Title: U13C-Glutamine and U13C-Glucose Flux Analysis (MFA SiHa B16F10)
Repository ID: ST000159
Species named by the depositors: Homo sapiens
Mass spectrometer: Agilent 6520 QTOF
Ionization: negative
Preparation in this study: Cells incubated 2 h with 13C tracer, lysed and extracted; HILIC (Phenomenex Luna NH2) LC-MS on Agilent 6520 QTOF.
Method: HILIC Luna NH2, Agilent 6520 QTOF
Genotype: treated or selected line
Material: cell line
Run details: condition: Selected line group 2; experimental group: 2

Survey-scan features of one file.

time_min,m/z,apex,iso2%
0.14,352.855,1.4e3,-
0.21,297.025,1.5e3,-
0.24,291.094,1.2e3,-
0.36,194.904,2.1e3,-
0.36,297.030,1.3e3,-
0.36,176.982,1.1e3,-
0.41,448.990,1.0e3,-
0.44,291.097,1.3e3,-
0.47,434.973,1.0e3,-
0.49,409.241,1.1e3,-
0.51,312.986,1.5e3,-
0.52,600.234,1.1e3,-
0.56,439.876,1.1e3,-
0.57,330.991,1.1e3,-
0.59,465.164,1.6e3,-
0.62,146.030,1.4e3,-
0.64,194.935,3.1e3,-
0.64,272.882,1.1e3,-
0.66,233.043,1.8e3,-
0.66,465.150,1.3e3,-
0.67,254.907,1.1e3,-
0.69,249.034,2.5e3,-
0.69,192.905,1.3e3,-
0.71,314.900,1.1e3,-
0.74,352.857,1.6e3,-
0.74,397.866,1.4e3,-
0.74,173.076,1.2e3,-
0.74,176.921,1.0e3,-
0.76,277.116,1.1e3,-
0.79,288.909,1.1e3,-
0.81,194.926,2.8e3,-
0.81,261.056,1.6e3,-
0.81,235.181,1.4e3,-
0.82,286.101,1.1e3,-
0.82,327.026,1.1e3,-
0.84,249.030,2.6e3,-
0.84,312.906,1.7e3,-
0.84,397.861,1.4e3,-
0.86,442.133,1.2e3,-
0.87,143.108,1.1e3,-
0.91,254.906,1.1e3,-
0.91,397.865,1.1e3,-
0.91,138.936,1.0e3,-
0.92,274.880,1.7e3,-
0.94,409.242,1.4e3,-
0.94,209.071,1.4e3,-
0.94,330.916,1.3e3,-
0.94,214.913,1.0e3,-
0.97,249.035,2.8e3,-
0.99,599.229,1.3e3,-
1.02,202.054,1.0e3,-
1.06,465.166,1.7e3,-
1.06,439.873,1.1e3,-
1.07,286.098,1.3e3,-
1.09,297.027,1.5e3,-
1.09,345.014,1.1e3,-
1.09,274.051,1.1e3,-
1.11,194.931,2.6e3,-
1.11,156.948,2.3e3,-
1.11,443.131,1.6e3,-
1.14,407.158,1.0e3,-
1.19,194.904,2.2e3,-
1.22,192.903,1.2e3,-
1.24,234.078,1.1e3,-
1.27,409.242,1.4e3,-
1.29,465.165,1.9e3,-
1.29,474.840,1.1e3,-
1.31,249.034,2.9e3,-
1.31,171.139,1.1e3,-
1.34,345.094,1.1e3,-
1.37,146.028,1.9e3,-
1.39,465.157,1.3e3,-
1.39,312.982,1.3e3,-
1.42,286.102,1.2e3,-
1.46,261.057,1.6e3,-
1.47,194.933,2.5e3,-
1.49,318.886,1.3e3,-
1.51,409.238,1.2e3,-
1.52,291.098,1.5e3,-
1.54,330.994,1.1e3,-
1.56,406.159,1.8e3,-
1.57,434.974,1.1e3,-
1.57,212.080,1.1e3,-
1.62,211.077,2.5e3,-
1.67,330.918,1.2e3,-
1.69,599.233,1.7e3,-
1.71,465.154,1.4e3,-
1.74,389.308,1.8e3,-
1.76,442.135,1.1e3,-
1.79,174.057,1.4e3,-
1.81,249.035,2.7e3,-
1.81,209.066,1.3e3,-
1.86,353.142,1.4e3,-
1.86,461.278,1.2e3,-
1.86,489.286,1.1e3,-
1.87,345.091,2.8e3,-
1.87,330.998,1.2e3,-
1.89,274.054,2.4e3,-
1.89,291.102,1.7e3,-
1.89,331.102,1.4e3,-
1.89,474.258,1.0e3,-
1.91,285.050,2.3e3,-
1.91,432.263,1.8e3,-
1.91,334.143,1.6e3,-
1.91,312.987,1.6e3,-
1.91,339.036,1.4e3,-
1.91,214.914,1.4e3,-
1.91,475.297,1.4e3,-
1.91,388.133,1.3e3,-
1.92,176.983,1.7e3,-
1.92,389.119,1.4e3,-
1.92,176.930,1.3e3,-
1.92,461.286,1.3e3,-
1.92,449.279,1.2e3,-
1.92,134.974,1.1e3,-
1.94,234.924,2.4e3,-
1.94,263.009,2.3e3,-
1.94,192.070,2.0e3,-
1.94,304.064,2.0e3,-
1.94,202.054,1.4e3,-
1.94,274.883,1.3e3,-
1.96,177.041,3.1e3,-
1.96,233.925,2.9e3,-
1.96,306.072,1.4e3,-
1.96,489.291,1.3e3,-
1.96,331.105,1.3e3,-
1.96,209.071,1.1e3,-
1.97,448.261,1.4e3,-
1.97,335.904,1.4e3,-
1.97,364.891,1.3e3,-
1.97,332.095,1.1e3,-
1.97,248.044,1.1e3,-
1.99,293.892,1.7e3,-
1.99,377.184,1.5e3,-
1.99,277.123,1.4e3,-
2.01,194.939,3.1e3,-
2.01,174.059,3.0e3,-
2.01,361.188,1.7e3,-
2.02,254.960,1.5e3,-
2.02,98.953,1.2e3,-
2.02,463.275,1.2e3,-
2.02,137.937,1.2e3,-
2.04,263.100,2.7e3,-
2.04,196.995,1.6e3,-
2.04,288.068,1.5e3,-
2.04,334.142,1.5e3,-
2.04,270.882,1.3e3,-
2.04,404.231,1.2e3,-
2.06,433.287,1.6e3,-
2.06,347.095,1.5e3,-
2.07,246.939,1.6e3,-
2.07,281.108,1.5e3,-
2.07,695.318,1.3e3,-
2.09,447.273,1.8e3,-
2.09,318.149,1.7e3,-
2.11,519.324,1.1e3,-
2.12,254.907,1.1e3,-
2.14,187.973,1.1e3,-
2.16,261.128,1.6e3,-
2.16,418.243,1.3e3,-
2.17,421.151,1.5e3,-
2.19,607.379,1.6e3,-
2.21,304.168,1.1e3,-
2.24,416.268,1.8e3,-
2.24,206.162,1.4e3,-
2.26,248.970,1.3e3,-
2.27,461.290,1.4e3,-
2.27,475.271,1.3e3,-
2.27,233.045,1.3e3,-
2.27,283.046,1.3e3,-
2.27,279.124,1.2e3,-
2.27,459.293,1.1e3,-
2.29,219.175,2.5e3,-
2.31,211.078,2.2e3,-
2.31,447.277,1.2e3,-
2.31,413.196,1.1e3,-
2.32,459.302,1.2e3,-
2.32,479.183,1.2e3,-
2.32,361.005,1.1e3,-
2.34,168.963,2.9e3,-
2.34,265.110,1.6e3,-
2.34,378.148,1.6e3,-
2.34,477.343,1.4e3,-
2.34,447.270,1.3e3,-
2.34,381.161,1.1e3,-
2.36,199.092,2.1e3,-
2.36,369.121,1.2e3,-
2.36,152.930,1.2e3,-
2.37,263.097,2.2e3,-
2.37,465.162,1.4e3,-
2.37,461.359,1.1e3,-
2.39,261.125,1.2e3,-
2.41,405.301,2.6e3,-
2.41,281.249,1.6e3,-
2.41,416.271,1.1e3,-
2.42,389.306,3.0e3,-
2.42,178.087,2.8e3,-
2.42,336.326,2.2e3,-
2.42,479.176,1.9e3,-
2.42,372.129,1.7e3,-
